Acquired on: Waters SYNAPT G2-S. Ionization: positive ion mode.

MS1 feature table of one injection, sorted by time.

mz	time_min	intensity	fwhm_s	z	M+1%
488.352	19.67	4.8e2	2	-	-
427.409	19.67	4.7e2	1	-	-
563.428	19.67	4.1e2	8	-	-
223.027	19.67	3.3e2	4	-	-
254.164	19.67	5.1e2	1	-	-
367.930	19.67	3.0e2	1	-	-
370.294	19.68	4.8e2	5	-	-
507.345	19.68	3.2e2	1	-	-
434.234	19.69	4.7e2	5	-	-
546.352	19.69	3.5e2	8	-	-
468.124	19.70	3.8e2	3	-	-
488.357	19.70	3.7e2	5	-	-
382.290	19.70	5.1e2	9	-	-
507.317	19.70	4.5e2	5	-	-
485.112	19.70	4.7e2	9	1	47
404.302	19.70	4.0e2	3	-	-
451.346	19.70	3.6e2	2	-	-
427.079	19.70	3.2e2	3	-	-
562.316	19.70	3.1e2	2	-	-
550.317	19.71	4.2e2	3	-	-
503.327	19.71	3.3e2	2	-	-
564.350	19.73	3.0e2	2	-	-
374.256	19.73	4.9e2	3	2	43
332.226	19.73	3.8e2	2	-	-
426.080	19.73	3.1e2	3	-	-
544.379	19.73	3.0e2	4	-	-
381.802	19.74	5.1e2	5	-	-
415.037	19.74	5.0e2	8	-	-
467.128	19.74	4.2e2	2	-	-
297.047	19.74	4.1e2	10	-	-
550.328	19.74	4.0e2	4	-	-
404.807	19.74	3.6e2	5	-	-
445.121	19.74	3.4e2	6	-	-
504.324	19.74	3.5e2	3	-	-
559.886	19.74	3.1e2	7	-	-
452.821	19.75	5.2e2	2	2	69
551.891	19.75	4.6e2	4	2	44
644.494	19.75	3.7e2	10	-	-
341.273	19.75	5.0e2	2	-	-
530.381	19.75	4.2e2	4	-	-
657.217	19.76	4.7e2	4	-	-
481.321	19.76	3.3e2	6	-	-
519.323	19.76	5.2e2	5	-	-
556.445	19.76	3.1e2	2	-	-
397.294	19.76	5.4e2	2	-	-
388.254	19.76	4.8e2	4	-	-
363.287	19.76	4.3e2	4	-	-
129.103	19.76	3.0e2	3	-	-
581.152	19.77	3.2e2	7	-	-
588.389	19.77	3.0e2	2	-	-
451.819	19.77	4.1e2	3	-	-
382.294	19.78	5.1e2	2	1	27
410.792	19.78	4.6e2	2	-	-
588.378	19.78	4.3e2	3	-	-
433.256	19.78	5.7e2	14	-	-
551.328	19.78	4.2e2	4	-	-
537.380	19.78	3.2e2	4	-	-
507.326	19.78	4.4e2	2	-	-
336.345	19.78	3.8e2	4	-	-
549.336	19.79	4.6e2	2	-	-
310.330	19.79	3.1e2	1	-	-
645.537	19.79	3.1e2	2	-	-
367.928	19.79	3.0e2	8	-	-
474.325	19.79	5.1e2	4	-	-
149.046	19.79	3.6e2	2	-	-
411.293	19.79	3.2e2	2	-	-
526.429	19.79	3.0e2	3	-	-
466.817	19.79	4.7e2	2	-	-
559.382	19.79	4.7e2	3	1	45
221.030	19.79	3.2e2	2	-	-
433.088	19.80	3.1e2	2	-	-
488.854	19.80	3.0e2	2	-	-
559.387	19.80	4.0e2	3	-	-
451.324	19.80	3.9e2	2	-	-
304.302	19.80	5.7e2	3	-	-
283.051	19.81	3.7e2	2	-	-
506.847	19.81	3.2e2	3	-	-
254.165	19.81	3.9e2	1	-	-
550.317	19.81	5.3e2	1	-	-
519.314	19.81	4.7e2	2	-	-
507.335	19.81	3.0e2	1	-	-
332.227	19.82	4.8e2	3	-	-
426.076	19.82	4.1e2	2	-	-
544.305	19.82	4.0e2	11	-	-
503.319	19.82	3.0e2	3	-	-
536.879	19.83	4.3e2	8	-	-
341.776	19.83	3.4e2	1	-	-
499.294	19.83	3.3e2	6	-	-
645.531	19.83	3.0e2	1	-	-
170.129	19.83	5.0e2	15	-	-
507.321	19.83	3.8e2	6	-	-
559.886	19.84	3.5e2	4	-	-
317.199	19.84	6.0e2	4	-	-
529.378	19.84	3.0e2	3	-	-
544.381	19.84	3.0e2	3	-	-
519.320	19.86	5.7e2	10	-	-
397.299	19.86	4.5e2	12	-	-
356.071	19.86	5.1e2	7	-	-
282.052	19.86	5.0e2	5	-	-
397.294	19.86	3.2e2	4	-	-
404.809	19.86	3.2e2	5	-	-
231.253	19.86	3.0e2	5	-	-
373.255	19.86	4.2e2	5	-	-
297.047	19.86	3.4e2	8	-	-
588.374	19.86	3.2e2	3	-	-
297.083	19.87	5.0e2	10	-	-
450.347	19.87	3.1e2	4	-	-
544.300	19.90	4.6e2	5	-	-
455.439	19.90	3.1e2	4	-	-
528.884	19.91	4.2e2	4	-	-
503.323	19.91	4.1e2	3	-	-
281.295	19.91	3.0e2	6	-	-
504.323	19.92	3.4e2	7	-	-
158.013	19.92	5.1e2	6	-	-
550.316	19.92	4.6e2	8	-	-
107.071	19.92	4.0e2	4	-	-
223.028	19.92	3.9e2	3	-	-
304.300	19.93	5.7e2	3	-	-
645.537	19.93	4.3e2	8	-	-
297.240	19.93	5.4e2	6	-	-
357.068	19.93	3.6e2	3	-	-
484.835	19.93	3.4e2	3	-	-
564.329	19.93	3.4e2	5	-	-
449.221	19.94	4.0e2	3	-	-
434.249	19.94	3.2e2	1	-	-
354.357	19.94	3.1e2	6	-	-
395.103	19.94	5.0e2	3	1	33
549.333	19.94	4.4e2	8	-	-
544.308	19.94	3.6e2	3	-	-
344.282	19.95	3.6e2	2	-	-
374.257	19.95	3.2e2	3	-	-
544.377	19.95	3.0e2	2	-	-
688.518	19.96	3.0e2	12	-	-
356.075	19.96	4.8e2	2	-	-
512.416	19.96	3.6e2	5	-	-
415.032	19.96	3.4e2	2	-	-
484.314	19.96	3.4e2	3	-	-
396.264	19.96	3.0e2	9	-	-
551.388	19.96	5.1e2	2	-	-
275.258	19.96	4.6e2	7	-	-
451.314	19.96	3.4e2	2	-	-
426.075	19.96	3.3e2	5	-	-
373.258	19.97	5.1e2	6	-	-
353.052	19.97	4.8e2	1	-	-
549.329	19.97	4.1e2	1	-	-
307.311	19.97	3.6e2	6	-	-
564.338	19.97	4.2e2	1	-	-
562.316	19.97	3.7e2	5	-	-
449.220	19.97	3.7e2	4	-	-
453.173	19.98	5.7e2	5	-	-
450.341	19.98	4.3e2	1	-	-
657.222	19.98	3.3e2	5	-	-
372.333	19.98	3.5e2	2	-	-
254.166	19.99	3.9e2	2	-	-
207.034	19.99	5.3e2	3	-	-
372.102	19.99	4.8e2	4	-	-
297.045	19.99	4.4e2	1	-	-
381.798	19.99	3.5e2	2	-	-
490.251	19.99	3.3e2	2	-	-
454.430	19.99	3.0e2	2	-	-
270.315	19.99	3.7e2	5	-	-
644.493	19.99	3.3e2	2	-	-
59.061	20.01	5.7e2	10	-	-
549.335	20.01	5.0e2	4	-	-
507.118	20.01	4.1e2	2	-	-
395.766	20.01	4.0e2	2	-	-
452.818	20.01	3.7e2	7	-	-
332.229	20.01	3.4e2	3	-	-
413.325	20.01	3.0e2	5	-	-
550.319	20.01	5.8e2	3	-	-
387.321	20.01	4.9e2	4	-	-
551.330	20.02	3.3e2	5	-	-
488.352	20.02	3.0e2	4	-	-
382.290	20.03	3.7e2	2	-	-
503.327	20.03	3.6e2	2	-	-
416.215	20.03	3.1e2	3	-	-
549.328	20.03	5.1e2	1	-	-
282.056	20.03	3.8e2	2	-	-
348.327	20.03	5.7e2	6	-	-
381.803	20.03	5.6e2	5	-	-
454.439	20.03	5.0e2	4	-	-
393.313	20.04	4.9e2	1	-	-
242.282	20.04	4.0e2	2	-	-
373.098	20.04	3.1e2	4	-	-
471.322	20.04	5.7e2	3	1	44
393.308	20.04	5.2e2	2	-	-
357.067	20.04	3.6e2	4	-	-
404.807	20.04	3.6e2	4	-	-
500.280	20.04	3.3e2	7	-	-
451.308	20.04	3.0e2	3	-	-
507.341	20.05	4.2e2	2	-	-
519.322	20.05	6.0e2	7	-	-
644.493	20.05	4.0e2	8	-	-
209.012	20.05	3.5e2	2	-	-
369.287	20.05	3.1e2	3	-	-
434.233	20.05	3.8e2	2	-	-
589.382	20.05	3.1e2	3	-	-
466.819	20.06	4.1e2	9	-	-
556.442	20.06	3.9e2	3	-	-
434.254	20.06	4.1e2	3	-	-
